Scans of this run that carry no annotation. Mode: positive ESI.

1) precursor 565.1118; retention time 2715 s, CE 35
mz,intensity
271.110,999
403.205,30
433.107,436

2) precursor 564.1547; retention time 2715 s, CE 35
mz,intensity
546.481,999

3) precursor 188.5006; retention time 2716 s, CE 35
mz,intensity
67.819,74
109.953,183
142.012,255
143.575,74
146.020,817
146.942,95
159.933,243
161.029,232
170.009,999
171.178,167

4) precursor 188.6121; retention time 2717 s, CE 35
mz,intensity
111.060,251
124.064,211
144.036,131
145.896,277
170.169,999
171.106,317

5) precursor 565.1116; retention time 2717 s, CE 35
mz,intensity
271.097,999
403.244,34
433.105,453

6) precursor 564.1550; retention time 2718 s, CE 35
mz,intensity
311.997,749
431.986,812
448.376,999

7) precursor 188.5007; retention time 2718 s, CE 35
mz,intensity
94.020,185
124.049,207
141.961,301
143.941,185
146.205,648
147.149,185
160.050,254
170.107,999

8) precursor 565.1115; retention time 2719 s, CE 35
mz,intensity
271.102,999
403.256,28
433.089,441

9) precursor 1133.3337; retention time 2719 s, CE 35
mz,intensity
761.521,731
770.271,530
877.954,998
952.362,664
965.512,732
1089.652,999

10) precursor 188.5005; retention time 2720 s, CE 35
mz,intensity
98.149,77
142.022,344
146.106,86
146.964,86
170.030,999
171.149,121
173.386,86

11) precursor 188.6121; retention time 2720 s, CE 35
mz,intensity
69.780,110
80.854,187
110.965,109
133.005,242
142.160,308
144.109,176
145.976,999
146.918,308
160.031,198
161.289,120
165.931,176
170.055,630
171.089,385
172.938,241

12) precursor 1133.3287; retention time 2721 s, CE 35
mz,intensity
515.056,663
761.052,330
1035.842,931
1040.609,999

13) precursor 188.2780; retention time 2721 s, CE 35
mz,intensity
77.634,68
83.856,67
109.814,101
140.126,92
142.175,76
145.976,639
146.901,109
159.989,260
167.396,105
170.062,999

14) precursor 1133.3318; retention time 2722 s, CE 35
mz,intensity
795.371,996
987.749,999

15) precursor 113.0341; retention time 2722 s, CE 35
mz,intensity
82.930,788
84.991,433
94.976,782
95.942,999
101.479,952

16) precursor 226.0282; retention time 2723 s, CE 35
mz,intensity
120.007,333
147.984,482
197.988,999

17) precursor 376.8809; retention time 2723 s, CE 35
mz,intensity
241.128,325
286.176,328
322.937,351
349.218,999
350.096,830
358.258,527

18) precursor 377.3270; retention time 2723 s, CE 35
mz,intensity
291.251,51
350.153,51
359.132,37
360.286,999

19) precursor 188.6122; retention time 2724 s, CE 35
mz,intensity
146.004,196
147.157,92
160.243,120
170.128,999
171.116,317

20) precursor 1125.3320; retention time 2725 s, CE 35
mz,intensity
681.664,843
948.936,999
962.719,998

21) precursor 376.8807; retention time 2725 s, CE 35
mz,intensity
135.095,929
163.266,777
231.153,516
243.334,722
245.182,568
257.254,982
257.992,878
314.426,672
317.227,516
332.131,617
334.488,775
340.270,516
345.104,672
354.765,984
359.263,620
362.281,620
367.911,999

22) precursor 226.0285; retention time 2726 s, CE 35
mz,intensity
140.981,389
178.328,607
196.792,518
198.182,652
205.409,999

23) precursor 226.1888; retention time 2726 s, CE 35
mz,intensity
132.844,434
139.892,476
156.974,432
198.115,999
208.084,824

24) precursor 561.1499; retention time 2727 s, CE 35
mz,intensity
330.188,416
426.768,592
458.281,999
542.241,500
542.852,838

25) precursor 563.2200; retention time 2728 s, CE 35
mz,intensity
450.719,999

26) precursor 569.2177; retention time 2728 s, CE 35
mz,intensity
271.107,599
272.147,999
273.072,817
274.076,672
275.152,153
404.314,26
405.203,40
406.233,64
407.100,23
433.244,29
434.170,218
435.167,287
436.095,688
437.194,382
464.513,33
550.544,42
551.510,39

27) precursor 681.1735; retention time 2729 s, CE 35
mz,intensity
271.096,999
433.169,52
475.169,33
519.140,501
595.218,84

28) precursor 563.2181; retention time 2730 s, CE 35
mz,intensity
312.348,971
431.483,999
465.101,475
545.283,847

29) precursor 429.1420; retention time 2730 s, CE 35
mz,intensity
204.894,293
243.111,314
249.082,215
297.116,333
302.111,373
305.307,254
310.094,663
332.957,333
364.783,274
366.370,389
383.889,666
385.210,234
393.473,274
401.068,254
409.958,332
411.432,999
415.340,628
420.355,492

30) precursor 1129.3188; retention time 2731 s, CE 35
mz,intensity
995.818,784
1066.966,999

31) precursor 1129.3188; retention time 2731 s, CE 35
mz,intensity
565.005,999
626.596,434
791.350,348
953.569,216
996.557,522
1080.585,744
1111.563,260

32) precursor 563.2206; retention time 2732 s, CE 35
mz,intensity
259.421,928
383.343,643
434.155,999

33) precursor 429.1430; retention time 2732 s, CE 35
mz,intensity
172.984,308
181.232,195
205.009,854
247.137,383
289.192,203
293.291,71
309.101,111
310.137,667
329.342,92
366.397,124
385.793,84
391.743,145
393.136,999
398.241,84
406.836,88
410.494,426
411.241,734
419.993,546

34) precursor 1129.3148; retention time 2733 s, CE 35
mz,intensity
427.214,661
1049.680,623
1111.612,999

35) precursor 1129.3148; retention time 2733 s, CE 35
mz,intensity
434.438,573
565.441,389
620.321,999
973.780,718
997.718,621
1009.494,719
1081.473,631
1111.722,474

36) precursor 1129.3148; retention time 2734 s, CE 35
mz,intensity
983.350,999
1086.548,997

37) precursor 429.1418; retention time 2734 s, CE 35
mz,intensity
173.001,194
181.068,197
188.904,97
205.061,159
223.193,220
247.089,492
289.361,71
310.240,496
317.733,85
355.824,113
369.788,75
375.022,97
392.347,243
393.021,999
407.108,152
410.291,236
411.174,739
420.327,280

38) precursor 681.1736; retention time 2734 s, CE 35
mz,intensity
271.069,999
433.162,55
475.157,31
501.269,23
519.117,484
549.238,51
595.167,89
637.207,20
663.317,22

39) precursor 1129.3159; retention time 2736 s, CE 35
mz,intensity
623.039,999
781.451,433
903.398,634
909.578,538
953.134,331

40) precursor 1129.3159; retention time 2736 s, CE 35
mz,intensity
864.205,684
998.414,622
1002.522,999

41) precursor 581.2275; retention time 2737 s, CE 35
mz,intensity
271.217,247
287.041,999
323.216,86
325.403,184
355.076,121
373.074,591
419.392,138
433.652,104
457.363,81
516.710,127
519.265,195
525.008,115
535.324,253
537.340,242
562.436,401
563.292,568
569.108,92
571.399,162

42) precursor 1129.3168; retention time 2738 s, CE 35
mz,intensity
798.622,617
999.568,431
1063.434,999

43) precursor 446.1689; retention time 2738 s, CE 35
mz,intensity
173.044,132
177.006,77
181.054,187
189.211,41
205.099,549
223.098,132
247.070,210
248.222,39
289.218,144
357.063,66
381.308,69
383.166,107
393.139,814
402.391,43
408.170,113
410.831,325
427.110,44
428.814,999

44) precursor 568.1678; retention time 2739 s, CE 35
mz,intensity
271.076,708
272.054,999
273.082,769
274.157,402
404.263,40
405.365,29
406.325,41
433.056,126
434.108,260
435.147,459
436.218,530
549.609,55

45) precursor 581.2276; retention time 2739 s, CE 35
mz,intensity
271.119,558
287.084,999
333.225,279
355.113,309
371.289,186
372.884,447
418.377,298
432.941,261
449.117,256
459.027,163
499.361,192
517.189,232
535.161,400
539.475,111
543.588,169
561.959,180
563.263,766
572.284,192

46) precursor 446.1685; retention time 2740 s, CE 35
mz,intensity
173.183,84
180.910,154
205.080,653
223.084,267
247.110,229
289.142,143
358.954,63
365.344,54
381.447,91
383.100,80
384.304,75
392.368,127
393.158,760
400.163,71
411.119,260
428.215,142
428.944,999
437.070,157

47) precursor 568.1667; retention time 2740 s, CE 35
mz,intensity
271.101,946
272.089,999
273.021,957
274.133,250
404.130,30
405.219,80
406.304,46
433.120,164
434.141,327
435.110,828
436.127,351
549.310,23

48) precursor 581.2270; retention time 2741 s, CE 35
mz,intensity
253.212,264
271.160,596
287.129,749
333.170,536
355.083,315
373.337,325
431.326,289
449.188,443
451.324,283
509.960,282
519.413,554
535.298,272
537.232,297
544.495,307
562.370,730
563.248,999
564.001,269
571.753,282

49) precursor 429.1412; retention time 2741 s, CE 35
mz,intensity
230.086,148
283.220,114
293.192,122
310.151,697
347.060,315
355.889,912
356.854,190
364.677,97
368.428,228
384.214,94
386.418,128
391.730,118
392.660,143
393.271,216
393.979,203
411.205,344
412.328,999
420.494,915

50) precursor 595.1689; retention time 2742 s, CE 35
mz,intensity
301.086,999
433.261,43
463.104,433

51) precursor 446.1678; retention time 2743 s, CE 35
mz,intensity
149.084,61
172.885,122
181.073,282
204.953,532
223.024,225
247.077,534
270.968,124
289.165,113
357.024,57
372.928,121
381.193,109
382.070,73
384.311,88
393.052,848
411.188,299
428.263,248
429.002,999
436.887,242

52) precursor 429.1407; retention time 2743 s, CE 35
mz,intensity
230.183,116
230.956,68
310.136,493
346.776,150
347.385,151
355.714,999
356.331,356
364.801,206
368.286,140
376.266,91
382.909,87
391.843,122
392.962,214
407.446,109
411.375,311
412.281,332
413.172,62
421.677,71

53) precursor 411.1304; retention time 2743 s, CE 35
mz,intensity
172.982,240
205.052,141
235.074,130
246.962,146
267.202,105
279.145,126
288.984,136
295.337,78
315.309,99
336.195,84
346.168,272
348.266,78
365.197,178
374.246,78
392.160,281
393.343,999
396.482,84
402.195,152

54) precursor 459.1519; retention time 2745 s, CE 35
mz,intensity
203.179,114
211.056,435
235.065,579
237.158,104
277.228,499
301.197,270
319.177,312
325.209,118
330.270,610
394.472,344
404.910,230
415.415,112
423.083,841
427.104,157
432.398,110
441.365,999
442.139,117
450.162,472

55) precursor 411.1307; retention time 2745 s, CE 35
mz,intensity
168.821,112
204.916,407
213.223,191
224.946,330
247.095,130
248.273,121
265.291,103
285.084,216
298.255,157
306.687,95
345.756,104
349.247,182
350.834,130
365.279,200
373.911,112
381.200,182
389.726,105
393.270,999

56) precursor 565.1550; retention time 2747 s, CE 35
mz,intensity
271.148,999
403.209,42
433.136,518

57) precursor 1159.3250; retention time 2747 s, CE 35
mz,intensity
461.232,450
546.119,482
1110.879,481
1129.708,999
1141.796,417

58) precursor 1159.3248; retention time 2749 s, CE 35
mz,intensity
859.255,724
945.626,881
996.349,424
1006.186,358
1031.501,999
1056.709,488
1102.946,522
1122.303,290
1128.296,325

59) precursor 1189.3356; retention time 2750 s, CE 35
mz,intensity
683.906,507
835.382,539
1025.577,666
1166.124,999

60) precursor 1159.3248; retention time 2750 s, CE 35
mz,intensity
907.802,999
945.857,499
1118.799,745

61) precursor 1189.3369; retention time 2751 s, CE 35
mz,intensity
700.460,807
891.823,619
1003.159,810
1012.139,714
1060.536,999
1099.583,762

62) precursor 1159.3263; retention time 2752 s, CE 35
mz,intensity
645.172,713
945.051,780
1012.723,999
1129.203,855

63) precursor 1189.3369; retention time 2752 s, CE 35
mz,intensity
660.390,683
983.141,685
1042.632,620
1150.717,999
1171.735,685

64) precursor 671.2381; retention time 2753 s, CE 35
mz,intensity
323.209,290
325.178,158
341.144,218
495.320,180
501.867,206
509.276,418
539.222,178
541.621,176
548.463,247
597.086,166
598.158,176
609.435,300
610.293,176
614.220,406
622.986,197
635.121,360
650.411,260
653.246,999

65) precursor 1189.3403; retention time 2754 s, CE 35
mz,intensity
809.343,766
1012.497,766
1027.187,921
1072.794,769
1113.752,999

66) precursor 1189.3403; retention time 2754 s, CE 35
mz,intensity
392.456,287
1132.283,393
1143.822,341
1146.419,446
1150.141,999

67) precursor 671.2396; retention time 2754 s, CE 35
mz,intensity
291.263,180
313.366,171
323.190,346
332.378,145
341.139,223
346.989,171
461.111,144
567.255,218
585.532,135
589.789,145
609.291,243
617.236,150
618.342,125
622.977,687
635.389,372
638.277,172
653.225,999
661.801,140

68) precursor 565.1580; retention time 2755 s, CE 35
mz,intensity
271.087,797
272.100,999
273.104,67
403.140,24
404.187,69
433.222,272
434.151,730
435.127,83

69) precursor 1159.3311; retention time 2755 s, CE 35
mz,intensity
893.658,783
1027.697,999

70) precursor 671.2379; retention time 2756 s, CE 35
mz,intensity
288.011,189
291.248,284
312.965,230
323.132,486
329.207,155
431.160,197
460.804,149
475.490,197
548.379,156
605.704,324
609.181,204
611.131,130
623.279,488
635.313,452
652.379,304
653.305,999
659.110,197
661.390,320

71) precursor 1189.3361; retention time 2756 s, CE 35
mz,intensity
853.930,999

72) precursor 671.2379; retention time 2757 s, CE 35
mz,intensity
417.297,170
424.386,179
432.367,153
453.522,171
495.534,153
496.187,205
509.533,145
510.417,153
514.491,128
570.670,195
598.835,496
607.277,281
646.508,128
653.308,570
654.142,999
655.624,153
662.709,366
663.993,183

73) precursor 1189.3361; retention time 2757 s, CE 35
mz,intensity
1033.763,999
1059.125,601
1157.435,819

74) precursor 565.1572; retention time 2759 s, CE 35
mz,intensity
271.081,780
272.114,999
273.161,54
403.180,22
404.148,59
433.238,252
434.127,716
435.209,66

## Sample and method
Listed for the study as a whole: Petroselinum crispum, blank sample
Instrument: LTQ-FT (Thermo Fisher Scientific)
Sample: tissue: root; cultivar: Paramount; organism: Petroselinum crispum; treatment: cultivation shelf grown, 34S labeled
Data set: LC-MS analysis of parsley
